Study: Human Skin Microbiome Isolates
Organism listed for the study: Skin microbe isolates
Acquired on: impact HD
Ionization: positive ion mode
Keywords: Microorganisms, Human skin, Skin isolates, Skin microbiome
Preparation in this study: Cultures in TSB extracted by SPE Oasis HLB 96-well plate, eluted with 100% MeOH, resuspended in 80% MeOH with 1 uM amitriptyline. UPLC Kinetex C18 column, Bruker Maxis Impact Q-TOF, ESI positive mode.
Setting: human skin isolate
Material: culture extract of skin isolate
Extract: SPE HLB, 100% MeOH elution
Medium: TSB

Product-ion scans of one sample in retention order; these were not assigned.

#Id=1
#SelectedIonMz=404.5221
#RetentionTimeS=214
164.9646	100
130.9791	59
211.1285	31
148.9903	23
187.9814	20
317.1344	18
112.9651	14
146.9516	14
162.9707	12
197.1115	12
290.9188	12
70.0349	10
167.0016	9
272.9291	9
END

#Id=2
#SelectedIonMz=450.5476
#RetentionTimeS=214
205.0214	100
130.9793	99
148.9911	73
187.0094	61
223.0331	53
167.0038	35
405.0237	16
84.0526	11
112.9663	10
206.0248	9
284.1617	9
136.0554	9
253.1024	9
111.0671	8
END

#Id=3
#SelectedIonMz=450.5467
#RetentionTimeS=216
205.0212	100
130.9794	92
223.0345	81
187.0092	76
148.9909	66
167.0030	42
377.0035	10
206.0249	9
70.0338	8
129.0800	8
END

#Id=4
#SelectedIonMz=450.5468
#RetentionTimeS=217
130.9796	100
205.0219	99
148.9908	82
167.0028	43
223.0349	40
187.0096	39
112.9662	23
207.0350	10
149.0360	9
110.0449	8
131.9840	8
128.0479	7
150.9895	7
210.0104	7
END

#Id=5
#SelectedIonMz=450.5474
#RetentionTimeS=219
148.9913	100
130.9789	91
205.0230	87
187.0089	64
223.0328	54
167.0020	30
129.0812	20
227.0234	10
120.0568	9
98.9502	9
127.0621	8
188.0143	8
END

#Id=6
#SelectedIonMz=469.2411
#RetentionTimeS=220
130.9786	100
148.9913	75
223.0336	48
110.0457	43
129.0795	43
167.0044	42
226.1407	41
136.0536	38
263.1252	31
84.0516	30
217.1188	27
120.0572	25
184.9723	23
112.9658	22
END

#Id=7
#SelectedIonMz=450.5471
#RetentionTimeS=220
130.9786	100
205.0214	75
187.0115	74
223.0339	52
148.9911	48
167.0025	37
377.0085	23
112.9672	12
120.0567	12
129.0797	8
98.9491	8
END

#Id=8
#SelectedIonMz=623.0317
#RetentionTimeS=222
540.0037	100
623.0314	92
477.9854	39
558.0149	32
393.9639	28
475.9893	24
455.9828	21
413.9707	15
415.9666	14
331.9442	13
541.0056	10
351.9523	9
289.9315	7
457.9791	7
END

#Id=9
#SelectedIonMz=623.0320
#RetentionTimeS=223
540.0038	100
623.0313	95
477.9854	40
558.0150	32
475.9900	25
393.9639	24
455.9826	20
415.9667	14
413.9715	14
331.9444	14
351.9523	10
541.0062	10
289.9319	8
457.9788	7
END

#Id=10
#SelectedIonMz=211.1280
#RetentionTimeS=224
154.0532	100
98.0341	79
211.1279	75
138.1057	73
70.0354	63
114.0668	35
86.0699	20
183.1303	19
127.0645	18
155.1346	13
112.0018	12
166.1026	12
153.0414	12
112.9661	11
END

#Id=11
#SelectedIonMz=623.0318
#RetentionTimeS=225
540.0037	100
623.0318	85
477.9855	37
558.0151	32
393.9641	25
475.9896	25
455.9830	21
413.9714	15
415.9668	15
331.9447	14
541.0051	10
351.9521	9
289.9315	8
457.9783	7
END

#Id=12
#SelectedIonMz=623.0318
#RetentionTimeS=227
540.0040	100
623.0314	89
477.9851	39
558.0153	33
393.9640	26
475.9899	24
455.9834	24
413.9711	17
415.9666	16
331.9447	15
351.9525	10
541.0063	10
289.9317	9
457.9793	7
END

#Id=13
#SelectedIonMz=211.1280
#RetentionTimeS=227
154.0532	100
98.0341	79
138.1052	77
70.0360	75
211.1282	72
114.0668	45
183.1294	24
86.0682	23
153.0465	15
72.0161	15
155.1346	14
130.9781	12
194.1018	9
139.1094	9
END

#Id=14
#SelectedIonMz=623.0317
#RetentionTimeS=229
623.0312	100
540.0034	97
477.9849	35
558.0148	32
475.9894	22
393.9632	21
455.9828	21
413.9704	14
415.9666	14
331.9437	12
541.0059	9
351.9519	8
289.9325	6
457.9785	6
END

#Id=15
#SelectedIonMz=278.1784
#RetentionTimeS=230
191.0681	100
218.0933	69
117.0460	68
233.1177	63
105.0448	57
205.0842	52
91.0276	52
155.0651	40
179.0668	37
204.0760	34
203.0689	34
178.0594	30
278.1780	26
192.0736	25
END

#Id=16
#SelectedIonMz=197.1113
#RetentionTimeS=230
154.0531	100
98.0339	81
124.0894	69
70.0363	36
197.1113	28
169.1139	21
98.9504	19
150.9482	17
141.1157	17
153.0438	16
100.0505	15
124.9962	13
132.9349	10
70.9294	9
END

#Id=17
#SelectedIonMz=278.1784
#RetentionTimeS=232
191.0680	100
218.0931	63
117.0460	62
105.0446	57
233.1176	56
91.0275	52
205.0846	50
155.0649	37
203.0690	37
204.0762	36
179.0667	35
178.0589	29
278.1787	25
192.0735	24
END

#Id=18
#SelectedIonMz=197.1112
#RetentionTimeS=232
154.0529	100
70.0356	53
98.0343	52
124.0891	49
197.1105	42
169.1149	30
98.9501	25
72.0514	23
150.9487	17
100.0512	16
132.9342	16
153.0474	15
195.0972	14
155.0596	14
END

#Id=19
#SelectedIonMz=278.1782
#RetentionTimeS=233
191.0681	100
218.0927	71
105.0448	67
117.0457	63
233.1180	58
205.0838	56
91.0274	52
179.0668	43
203.0686	42
178.0588	38
155.0651	35
204.0755	32
129.0474	25
192.0744	25
END

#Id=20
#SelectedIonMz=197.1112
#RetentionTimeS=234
154.0525	100
124.0898	62
98.0338	61
197.1106	43
70.0359	37
98.9498	33
124.9956	23
72.0514	19
169.1134	18
132.9353	14
100.0497	12
126.0538	10
195.0969	9
99.0362	9
END

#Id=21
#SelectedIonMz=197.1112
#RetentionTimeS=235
154.0530	100
70.0356	54
197.1117	49
124.0884	39
98.0344	32
98.9492	32
169.1144	27
72.0522	21
132.9367	20
153.0456	20
150.9487	16
124.9967	13
142.9316	11
136.9992	10
END

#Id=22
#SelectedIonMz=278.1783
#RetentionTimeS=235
191.0678	100
117.0456	67
233.1179	66
218.0939	51
105.0450	48
179.0671	40
155.0666	36
129.0464	35
178.0581	34
205.0828	34
204.0756	32
278.1780	31
91.0280	31
203.0702	28
END

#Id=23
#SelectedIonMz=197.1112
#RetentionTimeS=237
154.0523	100
98.0340	55
124.0883	50
169.1144	30
70.0364	28
141.1169	22
98.9482	22
153.0444	18
197.1114	17
116.9608	15
134.9752	14
132.9368	12
100.0492	11
155.0577	10
END

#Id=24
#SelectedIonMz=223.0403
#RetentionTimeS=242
208.9952	100
207.0164	64
190.9836	57
209.9942	12
210.9936	12
169.0150	12
191.9841	8
196.9584	8
208.0185	6
148.9905	6
73.0178	6
132.9892	4
189.0039	4
151.0019	4
END

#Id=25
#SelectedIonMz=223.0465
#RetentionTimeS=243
208.9952	100
207.0159	64
190.9830	61
209.9953	14
169.0152	10
151.0036	10
210.9946	9
191.9842	8
196.9590	8
91.0303	6
208.0155	6
130.9799	6
73.0181	5
214.9697	4
END

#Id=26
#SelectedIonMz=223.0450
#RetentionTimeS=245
208.9957	100
190.9840	64
207.0143	58
130.9783	28
112.9676	18
148.9909	17
169.0177	17
195.0815	13
208.0174	13
132.9911	12
209.9978	12
98.9483	11
151.0043	11
167.0028	10
END

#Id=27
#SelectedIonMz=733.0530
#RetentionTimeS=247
622.0297	100
644.0134	48
377.0094	43
130.9789	33
148.9919	26
167.0024	23
386.0129	14
150.9878	10
623.0285	9
602.0222	9
645.0113	6
115.0133	6
397.0230	5
129.0836	4
END

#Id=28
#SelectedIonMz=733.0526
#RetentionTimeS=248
622.0294	100
644.0085	78
130.9789	47
377.0091	40
148.9902	35
167.0025	21
623.0236	17
602.0225	15
386.0110	13
645.0140	12
168.9978	7
397.0231	6
115.0131	6
223.0343	6
END

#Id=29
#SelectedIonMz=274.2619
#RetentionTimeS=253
274.2621	100
256.2502	19
106.0597	12
88.0486	5
102.0653	4
257.2490	4
148.9910	3
191.0703	3
204.0756	3
203.0706	3
233.1339	3
70.0377	2
231.2375	2
230.2346	2
END

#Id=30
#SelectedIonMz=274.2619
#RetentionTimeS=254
274.2616	100
256.2501	25
88.0496	13
70.0362	7
106.0612	6
191.0671	4
102.0645	4
91.0276	4
105.0433	2
130.9770	2
117.0479	2
212.2189	2
257.2505	2
218.0942	2
END

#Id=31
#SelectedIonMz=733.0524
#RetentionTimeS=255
622.0273	100
644.0098	65
377.0097	56
130.9796	45
148.9916	29
167.0028	21
645.0152	11
168.9988	10
115.0127	10
623.0330	9
386.0141	9
150.9862	9
602.0278	9
129.0814	5
END

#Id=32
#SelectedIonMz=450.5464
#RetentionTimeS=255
130.9794	100
205.0213	99
148.9904	67
187.0114	63
223.0349	28
167.0028	25
112.9679	13
211.1222	13
END

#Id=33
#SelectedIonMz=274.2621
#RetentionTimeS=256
274.2621	100
256.2502	33
88.0489	16
106.0604	12
230.2321	8
115.0307	6
235.1541	6
70.0346	5
203.0721	5
178.0583	5
97.9648	4
102.0670	4
END

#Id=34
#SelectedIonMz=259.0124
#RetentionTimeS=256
130.9794	100
148.9913	71
98.9496	27
167.0018	25
112.9663	14
116.9625	12
184.9699	11
134.9741	7
197.1120	6
124.9946	6
136.9930	4
110.0456	4
118.9784	4
95.0330	4
END

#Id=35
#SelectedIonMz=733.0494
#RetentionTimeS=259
622.0308	100
644.0117	76
130.9794	47
377.0092	44
148.9913	31
167.0026	20
602.0234	14
623.0290	14
168.9989	9
150.9865	7
386.0152	7
645.0059	6
120.0588	5
397.0196	5
END

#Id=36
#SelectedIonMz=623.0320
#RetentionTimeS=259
540.0039	100
623.0315	90
477.9857	39
558.0147	33
393.9638	25
475.9900	25
455.9830	21
413.9705	16
331.9443	14
415.9673	14
541.0051	10
351.9520	9
289.9319	9
457.9795	7
END

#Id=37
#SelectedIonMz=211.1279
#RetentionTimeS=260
154.0527	100
138.1058	85
70.0357	68
98.0335	66
211.1262	46
114.0666	31
86.0691	24
183.1295	23
155.1331	19
72.0157	15
153.0470	14
110.0367	10
166.1038	10
139.1081	9
END

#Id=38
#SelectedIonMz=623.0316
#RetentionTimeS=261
540.0038	100
623.0319	86
477.9852	39
558.0158	34
393.9640	26
475.9901	24
455.9829	21
413.9705	17
331.9453	14
415.9662	14
541.0054	10
351.9510	10
289.9323	9
457.9786	6
END

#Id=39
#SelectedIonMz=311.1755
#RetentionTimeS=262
209.1008	100
191.0874	32
153.0367	17
130.9794	14
309.1211	12
181.1020	11
148.9917	10
111.0196	8
98.9507	7
263.1545	7
167.0044	6
197.1104	6
163.0905	5
205.0190	5
END

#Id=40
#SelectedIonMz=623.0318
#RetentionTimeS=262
540.0038	100
623.0317	92
477.9855	39
558.0148	34
393.9639	26
475.9899	24
455.9829	20
413.9709	16
415.9671	14
331.9444	14
541.0075	10
289.9319	9
351.9517	9
457.9783	6
END

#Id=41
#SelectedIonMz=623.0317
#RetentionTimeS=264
540.0036	100
623.0314	86
477.9854	39
558.0150	33
475.9896	26
393.9636	25
455.9831	22
413.9705	16
415.9671	15
331.9446	15
351.9518	10
541.0058	9
289.9319	8
457.9793	6
END

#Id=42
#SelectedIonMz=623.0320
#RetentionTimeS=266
540.0038	100
623.0317	86
477.9853	40
558.0148	31
393.9633	25
475.9902	23
455.9826	22
413.9705	16
331.9441	15
415.9662	14
351.9520	10
541.0062	10
289.9308	7
457.9785	7
END

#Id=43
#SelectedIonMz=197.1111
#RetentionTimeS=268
154.0528	100
98.0340	48
124.0888	45
70.0354	33
98.9483	28
197.1116	26
153.0455	17
141.1167	14
169.1128	14
116.9637	11
155.0578	11
137.0491	8
112.0034	8
92.9946	7
END

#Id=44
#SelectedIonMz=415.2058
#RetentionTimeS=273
119.0617	100
135.0581	16
107.0604	11
120.0650	10
91.0273	5
133.0417	3
117.0457	3
END

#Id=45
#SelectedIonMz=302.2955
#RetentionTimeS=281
302.2942	100
284.2805	17
102.0668	9
106.0603	5
148.9891	5
258.2689	5
END

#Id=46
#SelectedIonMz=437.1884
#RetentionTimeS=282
437.1882	100
303.1082	12
130.9795	10
148.9932	6
319.0826	3
109.0429	3
END

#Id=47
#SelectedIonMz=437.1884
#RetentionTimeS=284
437.1880	100
303.1122	10
130.9794	8
246.9644	6
209.0260	5
86.0671	4
223.0307	4
148.9904	4
70.0359	4
END

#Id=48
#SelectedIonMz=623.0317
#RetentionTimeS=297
540.0035	100
623.0314	83
477.9860	40
558.0150	35
393.9643	27
475.9903	26
455.9833	22
413.9721	17
415.9662	15
331.9444	15
351.9524	10
541.0073	8
289.9332	8
457.9795	7
END

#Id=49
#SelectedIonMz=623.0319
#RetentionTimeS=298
540.0040	100
623.0312	89
477.9852	40
558.0146	34
393.9636	27
475.9903	25
455.9834	22
413.9709	16
415.9666	14
331.9442	14
541.0058	10
351.9515	10
289.9323	9
457.9799	6
END

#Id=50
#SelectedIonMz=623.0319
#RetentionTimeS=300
540.0043	100
623.0314	85
477.9858	38
558.0143	36
393.9644	24
475.9906	24
455.9824	20
413.9716	15
415.9668	15
331.9443	13
541.0068	10
351.9515	9
289.9316	8
457.9785	7
END

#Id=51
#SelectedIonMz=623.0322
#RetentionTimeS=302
540.0038	100
623.0315	86
477.9856	38
558.0150	33
393.9638	25
475.9898	24
455.9831	21
413.9712	16
415.9669	16
331.9443	14
351.9519	11
541.0058	10
289.9316	8
457.9796	7
END

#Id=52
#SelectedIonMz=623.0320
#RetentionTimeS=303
540.0039	100
623.0312	82
477.9855	42
558.0151	33
393.9637	25
475.9898	22
455.9832	22
413.9702	16
415.9666	15
331.9443	14
541.0056	11
351.9518	9
289.9323	8
457.9796	7
END

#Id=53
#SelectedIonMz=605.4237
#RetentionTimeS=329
605.4225	100
130.9782	5
END

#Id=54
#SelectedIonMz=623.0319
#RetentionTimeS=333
540.0038	100
623.0321	85
477.9857	40
558.0154	32
393.9641	25
475.9904	24
455.9826	20
413.9711	15
331.9445	15
415.9661	13
351.9512	10
541.0070	10
457.9783	7
289.9323	7
END

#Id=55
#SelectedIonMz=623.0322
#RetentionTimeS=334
540.0040	100
623.0317	88
477.9854	40
558.0147	33
393.9642	28
475.9902	26
455.9832	21
413.9703	15
415.9659	14
331.9448	14
541.0050	10
351.9520	10
289.9314	8
457.9788	6
END

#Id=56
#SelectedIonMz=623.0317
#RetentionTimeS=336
540.0040	100
623.0320	88
477.9854	39
558.0153	31
393.9632	24
475.9899	21
455.9824	19
413.9707	15
415.9664	14
331.9449	12
541.0071	10
351.9519	9
289.9329	8
457.9772	7
END

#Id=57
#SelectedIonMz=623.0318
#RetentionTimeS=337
540.0036	100
623.0314	87
477.9850	40
558.0157	35
393.9639	28
475.9907	25
455.9827	23
413.9708	18
415.9660	16
331.9446	14
351.9518	11
541.0067	10
289.9327	9
457.9802	6
END

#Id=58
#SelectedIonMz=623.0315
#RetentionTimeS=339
540.0037	100
623.0318	81
477.9852	39
558.0154	35
393.9639	26
475.9904	26
455.9832	22
413.9703	17
331.9449	15
415.9659	14
541.0063	9
351.9514	9
289.9314	9
457.9786	8
END

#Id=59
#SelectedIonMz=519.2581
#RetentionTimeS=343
519.2587	100
307.0972	10
363.1585	8
517.3612	2
END

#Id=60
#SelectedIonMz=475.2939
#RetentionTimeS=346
251.0326	100
307.0985	91
363.1638	53
252.0363	17
308.1017	15
364.1679	15
147.0965	5
419.2313	5
269.0433	3
END

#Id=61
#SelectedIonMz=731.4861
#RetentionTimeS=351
194.9853	100
537.4833	12
731.4911	12
538.4849	9
519.2527	8
644.0064	7
196.9907	4
195.9873	4
END

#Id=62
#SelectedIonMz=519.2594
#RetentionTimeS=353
519.2604	100
363.1625	11
517.3624	7
END

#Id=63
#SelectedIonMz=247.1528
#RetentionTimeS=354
124.0630	100
120.0581	29
154.0529	27
148.0655	14
165.0931	14
98.0365	11
153.0464	10
83.0319	10
103.0310	6
107.0397	5
172.0940	5
END

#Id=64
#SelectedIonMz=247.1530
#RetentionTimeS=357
124.0636	100
148.0658	23
120.0571	21
165.0947	19
154.0534	16
107.0349	9
170.0777	5
END

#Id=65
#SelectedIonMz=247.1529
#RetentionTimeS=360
124.0639	100
148.0650	33
154.0545	14
125.0679	8
120.0567	8
153.0458	5
98.0339	5
END

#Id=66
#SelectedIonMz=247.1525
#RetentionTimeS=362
124.0634	100
148.0672	18
120.0567	17
154.0516	14
165.0937	8
70.0367	5
103.0290	5
107.0365	5
149.0702	5
121.0591	4
END

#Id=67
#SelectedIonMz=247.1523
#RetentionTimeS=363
124.0639	100
148.0658	23
107.0354	21
120.0576	19
165.0930	16
154.0534	7
83.0341	7
125.0667	6
98.0342	5
END

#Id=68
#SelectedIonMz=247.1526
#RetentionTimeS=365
124.0643	100
148.0652	21
120.0573	17
107.0343	11
154.0537	9
125.0682	7
149.0690	7
165.0948	7
98.0340	7
83.0321	4
END

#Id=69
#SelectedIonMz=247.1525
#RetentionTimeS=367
124.0639	100
148.0663	26
120.0576	18
154.0522	16
107.0362	13
125.0663	7
70.0353	6
165.0951	4
END

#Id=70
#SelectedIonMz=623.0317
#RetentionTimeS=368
540.0037	100
623.0316	81
477.9859	42
558.0143	34
393.9638	26
475.9891	24
455.9832	20
413.9706	15
415.9662	15
331.9444	15
541.0069	10
351.9514	9
289.9316	9
457.9808	7
END

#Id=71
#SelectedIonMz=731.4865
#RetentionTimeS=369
194.9858	100
537.4837	22
731.4874	11
538.4883	10
195.9890	8
539.4928	4
559.4727	4
560.4712	4
519.2567	3
END

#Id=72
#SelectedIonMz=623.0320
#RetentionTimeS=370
540.0043	100
623.0312	84
477.9861	37
558.0150	35
393.9634	27
475.9898	26
455.9827	21
413.9701	17
331.9445	16
415.9668	14
351.9524	12
541.0068	10
289.9305	8
457.9796	8
END

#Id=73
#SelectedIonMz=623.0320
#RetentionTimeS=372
540.0038	100
623.0317	93
477.9854	38
558.0154	32
393.9642	25
475.9909	23
455.9828	20
413.9715	16
331.9450	14
415.9667	14
351.9518	10
541.0054	9
289.9330	8
457.9794	8
END

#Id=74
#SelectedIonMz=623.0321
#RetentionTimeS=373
540.0040	100
623.0313	84
477.9855	40
558.0148	33
393.9638	28
475.9893	27
455.9828	24
413.9708	15
415.9664	14
331.9439	14
351.9512	11
541.0072	11
289.9318	10
457.9791	7
END

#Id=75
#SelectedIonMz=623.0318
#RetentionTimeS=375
540.0032	100
623.0311	90
477.9854	40
558.0144	32
393.9638	27
475.9893	24
455.9817	21
413.9705	15
415.9663	14
331.9433	13
351.9506	10
541.0067	9
289.9322	7
290.9160	7
END

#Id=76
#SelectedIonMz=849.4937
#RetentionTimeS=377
299.2471	100
300.2498	24
551.5082	11
552.5073	4
END

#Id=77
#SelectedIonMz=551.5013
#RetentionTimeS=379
109.0751	100
128.9307	97
END

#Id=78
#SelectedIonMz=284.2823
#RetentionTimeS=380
284.2822	100
102.0654	10
88.0471	10
97.0751	7
135.0932	5
265.2411	5
95.0586	5
116.0822	5
97.0366	5
83.0580	4
END

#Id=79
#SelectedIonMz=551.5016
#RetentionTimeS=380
551.5051	100
97.0739	67
548.3817	63
209.0625	54
END

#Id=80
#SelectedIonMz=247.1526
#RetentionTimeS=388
124.0639	100
148.0654	21
120.0566	11
107.0352	10
83.0317	6
165.0927	5
154.0514	5
98.0341	4
189.0952	3
END

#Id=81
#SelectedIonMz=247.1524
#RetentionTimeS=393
124.0634	100
148.0665	19
107.0363	13
125.0675	9
120.0572	7
189.0963	5
165.0932	5
154.0537	5
83.0334	4
103.0289	4
END

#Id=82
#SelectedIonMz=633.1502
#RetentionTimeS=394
633.1503	100
357.0617	7
355.0606	4
286.9978	4
356.0615	3
299.0500	3
223.0481	2
631.4528	2
309.1548	2
301.0504	2
300.0492	2
359.0237	2
184.8700	2
373.0898	2
END

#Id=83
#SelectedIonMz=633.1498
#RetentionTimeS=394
633.1503	100
357.0620	4
631.4527	4
355.0610	3
284.9941	3
225.0462	3
361.0210	3
223.0479	2
73.0177	2
301.0545	2
631.5137	2
360.0206	2
266.9822	2
358.0603	2
END

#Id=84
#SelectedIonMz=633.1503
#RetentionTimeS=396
633.1509	100
357.0580	12
631.4548	6
329.2324	5
286.9922	4
355.0623	4
224.0470	4
301.0447	3
299.0530	3
284.9986	3
359.0517	3
360.0205	3
631.3554	3
356.0537	3
END

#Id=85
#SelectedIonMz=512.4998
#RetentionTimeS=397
256.2502	100
283.2510	90
512.5048	63
284.2561	26
257.2536	20
274.2600	15
311.2814	9
102.0656	9
267.1044	7
237.0910	6
END

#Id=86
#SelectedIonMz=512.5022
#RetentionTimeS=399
256.2504	100
283.2510	91
512.5015	69
284.2560	26
257.2552	16
184.8727	10
221.0981	8
510.2480	8
311.2886	8
509.2684	7
267.1091	7
181.0636	6
323.1703	6
END

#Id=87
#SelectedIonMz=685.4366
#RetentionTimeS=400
685.4407	100
194.9852	8
311.2830	5
109.0737	4
683.4462	4
643.4293	3
683.6426	3
179.1646	3
184.8725	3
335.1473	3
END

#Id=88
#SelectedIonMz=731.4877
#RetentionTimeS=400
194.9853	100
537.4865	20
731.4806	12
538.4871	8
687.4419	5
195.9896	4
END

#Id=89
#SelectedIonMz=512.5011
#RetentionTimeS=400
283.2511	100
256.2516	71
512.5006	63
284.2569	24
257.2521	13
228.2178	13
275.2655	10
510.2584	8
90.9506	8
184.8703	7
311.2856	7
509.2586	7
251.1147	6
229.2197	5
END

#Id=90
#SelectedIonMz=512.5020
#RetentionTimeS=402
256.2497	100
283.2517	98
512.5027	52
284.2557	19
274.2601	12
257.2531	10
228.2191	10
111.0567	5
510.8317	5
END

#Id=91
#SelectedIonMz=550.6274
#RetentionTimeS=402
550.6279	100
298.3342	5
413.2536	4
548.2926	3
307.2132	2
493.2726	2
END
